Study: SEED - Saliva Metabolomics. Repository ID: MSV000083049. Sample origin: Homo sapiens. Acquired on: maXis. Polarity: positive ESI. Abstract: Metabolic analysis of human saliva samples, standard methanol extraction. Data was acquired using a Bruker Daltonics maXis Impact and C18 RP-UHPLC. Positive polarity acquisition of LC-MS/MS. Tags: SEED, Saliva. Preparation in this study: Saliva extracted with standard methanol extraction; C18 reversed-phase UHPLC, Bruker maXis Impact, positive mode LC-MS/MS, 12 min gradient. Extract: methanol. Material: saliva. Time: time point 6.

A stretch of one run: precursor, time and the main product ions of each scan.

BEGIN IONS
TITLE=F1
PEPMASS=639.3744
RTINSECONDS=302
87.0444 3
89.0612 5
103.0771 12
109.0751 3
129.0716 7
133.0858 9
146.0937 3
147.0991 3
151.0836 6
177.1113 7
199.0955 3
407.2220 3
523.2444 5
583.2721 4
602.3568 3
602.8417 4
636.3666 4
637.3590 5
639.3726 100
END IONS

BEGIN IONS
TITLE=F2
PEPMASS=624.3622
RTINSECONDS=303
477.9869 5
540.0053 13
558.0182 4
622.0272 100
624.3637 8
END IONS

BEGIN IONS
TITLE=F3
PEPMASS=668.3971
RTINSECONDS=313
89.0590 12
103.0748 9
133.0866 30
144.0747 7
147.0995 8
151.0859 6
173.0980 11
177.1116 15
178.1129 4
235.1194 4
523.3008 4
539.2987 5
622.0266 10
665.8712 5
666.3657 5
666.8947 16
668.3920 100
END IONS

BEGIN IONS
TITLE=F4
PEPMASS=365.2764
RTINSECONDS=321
95.0852 6
126.0531 13
131.0010 3
183.1731 9
240.2313 100
241.2340 13
262.2135 33
307.2716 86
308.2752 8
365.2771 30
END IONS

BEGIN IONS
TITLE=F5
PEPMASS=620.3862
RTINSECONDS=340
89.0618 6
103.0768 4
133.0867 6
147.1025 4
177.1130 4
206.9720 4
269.9356 4
270.9806 5
287.9488 3
289.9415 8
290.0068 3
290.9281 4
291.9402 7
329.9595 4
331.9504 5
349.9628 3
351.9581 7
353.9599 5
373.9651 9
391.9742 4
393.9700 21
395.9704 4
413.9765 12
415.9689 17
416.9641 4
455.9852 22
457.9882 7
475.9939 22
476.9962 5
477.9883 38
478.9816 5
540.0045 100
541.0099 11
558.0115 30
559.0300 5
618.6915 4
END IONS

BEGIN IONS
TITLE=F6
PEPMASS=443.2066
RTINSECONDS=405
142.9390 16
149.0609 5
363.2518 8
419.1770 7
437.1856 6
443.2076 100
END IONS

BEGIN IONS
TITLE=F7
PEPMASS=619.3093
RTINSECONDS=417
168.0028 4
204.9716 5
246.9837 4
289.9483 4
311.9439 5
331.9552 6
351.9626 11
352.9419 3
353.9543 3
373.9657 6
391.9730 4
393.9713 19
413.9804 10
415.9720 17
455.9884 18
457.9850 9
475.9961 20
477.9890 34
478.9721 3
499.3591 9
500.3665 3
540.0068 100
558.0181 33
559.0270 4
619.3109 90
END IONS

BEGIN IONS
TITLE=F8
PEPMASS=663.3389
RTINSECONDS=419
89.0599 6
177.1141 8
367.2215 4
543.3923 4
661.4537 85
663.3391 100
END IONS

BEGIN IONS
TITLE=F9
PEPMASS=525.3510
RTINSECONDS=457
80.9472 5
89.0603 5
133.0904 4
177.1141 5
327.2060 6
447.2967 4
525.3517 100
END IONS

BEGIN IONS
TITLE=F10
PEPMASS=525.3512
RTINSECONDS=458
222.8983 3
283.2661 6
505.3291 3
525.3509 100
END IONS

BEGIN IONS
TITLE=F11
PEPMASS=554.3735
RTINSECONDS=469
255.0553 3
554.3736 100
END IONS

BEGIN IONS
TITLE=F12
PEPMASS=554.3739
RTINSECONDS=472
299.1967 10
331.2131 2
551.6365 5
554.3726 100
END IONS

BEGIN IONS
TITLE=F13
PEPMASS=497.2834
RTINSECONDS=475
90.9792 5
191.1395 5
441.2193 31
442.2265 12
497.2811 100
END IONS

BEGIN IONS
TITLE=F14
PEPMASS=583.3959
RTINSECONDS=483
80.9498 2
117.0908 3
506.3459 2
583.3939 100
END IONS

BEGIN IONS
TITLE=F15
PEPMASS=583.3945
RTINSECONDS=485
389.2456 1
506.3599 2
583.3939 100
END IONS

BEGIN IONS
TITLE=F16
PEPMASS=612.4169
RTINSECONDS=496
177.1187 1
389.2552 1
506.3667 2
612.4186 100
END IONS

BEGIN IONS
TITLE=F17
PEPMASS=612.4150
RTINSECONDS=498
140.0691 1
175.1339 2
389.2582 2
447.2920 2
487.3243 1
612.4159 100
END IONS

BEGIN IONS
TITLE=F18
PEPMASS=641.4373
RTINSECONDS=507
157.1039 2
283.2729 2
639.4254 2
641.4344 100
END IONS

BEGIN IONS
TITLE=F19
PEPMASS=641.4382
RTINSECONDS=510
311.3004 2
391.3098 3
447.2926 2
505.3310 2
641.4386 100
END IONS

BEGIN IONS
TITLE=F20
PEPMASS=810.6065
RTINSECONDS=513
146.9830 13
184.0745 100
185.0776 5
208.0002 7
337.2777 4
605.5505 4
625.5200 4
627.5325 5
749.5121 4
751.5272 5
752.5341 3
808.5863 6
810.6028 11
END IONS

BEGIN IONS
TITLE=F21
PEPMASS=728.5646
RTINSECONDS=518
125.0008 4
184.0747 100
185.0775 4
294.3105 3
307.2979 5
337.2762 30
338.2796 10
339.2898 15
340.2955 4
392.2938 7
591.5735 5
END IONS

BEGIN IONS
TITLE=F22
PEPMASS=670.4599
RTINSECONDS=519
670.4606 100
END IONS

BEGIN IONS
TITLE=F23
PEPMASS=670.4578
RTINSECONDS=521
123.0424 1
389.2515 2
447.2936 3
670.4601 100
END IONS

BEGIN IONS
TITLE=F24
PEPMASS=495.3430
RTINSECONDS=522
80.9489 6
184.8895 6
493.3141 5
495.3396 100
END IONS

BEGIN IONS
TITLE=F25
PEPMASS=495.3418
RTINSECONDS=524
184.8894 5
495.3399 100
END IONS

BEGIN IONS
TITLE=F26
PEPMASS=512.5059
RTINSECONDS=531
184.8880 5
228.2289 3
256.2652 93
257.2664 14
274.2785 4
283.2643 100
284.2677 19
285.2675 3
311.2929 4
512.5087 80
END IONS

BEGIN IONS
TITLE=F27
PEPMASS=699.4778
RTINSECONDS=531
117.0915 2
184.0736 3
184.8913 2
265.2511 2
279.2704 3
300.8098 2
339.2902 8
563.5417 6
699.4791 100
END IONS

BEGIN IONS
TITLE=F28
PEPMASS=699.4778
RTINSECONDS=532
184.0744 9
279.2656 3
311.2981 3
337.2755 4
339.2863 7
364.2686 2
542.7561 2
562.5286 3
563.5444 6
621.4194 3
697.7354 3
699.4777 100
END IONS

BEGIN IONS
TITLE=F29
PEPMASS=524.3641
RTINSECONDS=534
181.0902 2
522.5972 9
524.3622 100
END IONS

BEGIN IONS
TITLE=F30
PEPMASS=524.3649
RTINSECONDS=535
522.5952 6
524.3624 100
END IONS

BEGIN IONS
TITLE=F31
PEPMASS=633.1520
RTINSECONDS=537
73.0486 1
149.0462 1
223.0660 5
224.0644 2
225.0622 3
226.0442 1
227.0461 1
266.9950 1
268.0019 1
269.0016 2
281.0527 1
283.0513 1
284.0516 1
285.0088 2
286.0124 1
287.0103 3
288.0095 1
299.0658 3
300.0647 1
301.0632 3
302.0634 1
341.0201 1
355.0727 3
356.0727 4
357.0694 9
358.0697 3
359.0356 1
359.0639 1
360.0355 1
361.0284 2
371.1079 1
372.1043 1
373.1015 2
431.0910 1
432.0865 1
633.1531 100
END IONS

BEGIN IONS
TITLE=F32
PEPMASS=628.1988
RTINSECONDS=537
73.0465 3
147.0687 4
149.0441 5
207.0339 7
223.0657 43
224.0669 13
225.0438 20
226.0481 4
227.0392 3
267.0021 19
281.0524 16
282.0477 4
283.0520 4
285.0107 38
286.0085 5
287.0100 4
297.0844 10
299.0659 32
300.0663 15
301.0607 7
303.0244 4
341.0199 11
342.0189 7
355.0724 100
356.0730 31
357.0727 14
358.0703 5
359.0305 19
360.0316 5
371.1021 22
372.1057 6
373.0909 3
429.0894 9
430.0841 4
445.1199 3
END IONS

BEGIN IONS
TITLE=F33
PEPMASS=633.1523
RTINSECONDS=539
225.0629 4
299.0648 9
301.0618 8
356.0679 5
357.0758 13
373.1010 4
633.1532 100
END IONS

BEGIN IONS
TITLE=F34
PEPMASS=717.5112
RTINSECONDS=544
184.0746 100
185.0789 4
265.2579 3
280.2632 9
281.2720 4
282.2823 37
283.2886 7
308.2961 9
311.2662 5
337.2767 9
339.2897 26
340.3009 6
389.2562 3
END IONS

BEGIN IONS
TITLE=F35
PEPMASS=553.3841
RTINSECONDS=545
298.3476 3
550.6318 100
551.6354 55
553.3837 95
END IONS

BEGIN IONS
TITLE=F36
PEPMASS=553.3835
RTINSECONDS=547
550.6308 87
551.6342 46
553.3849 100
END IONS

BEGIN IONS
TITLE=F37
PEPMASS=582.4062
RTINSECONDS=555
342.7701 1
579.3996 2
580.5984 1
582.4051 100
END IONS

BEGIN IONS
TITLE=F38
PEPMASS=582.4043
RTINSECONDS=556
184.0713 1
184.8897 1
582.4048 100
END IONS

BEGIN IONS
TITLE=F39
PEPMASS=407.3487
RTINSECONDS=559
86.0981 8
109.1021 5
125.0043 12
170.9988 6
184.0743 100
184.8927 5
211.0291 4
264.2698 50
265.2723 12
405.1686 8
END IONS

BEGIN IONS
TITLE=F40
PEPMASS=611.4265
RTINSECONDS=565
109.1024 1
164.9209 3
264.2693 1
283.2647 4
284.8202 1
609.3524 2
611.4262 100
END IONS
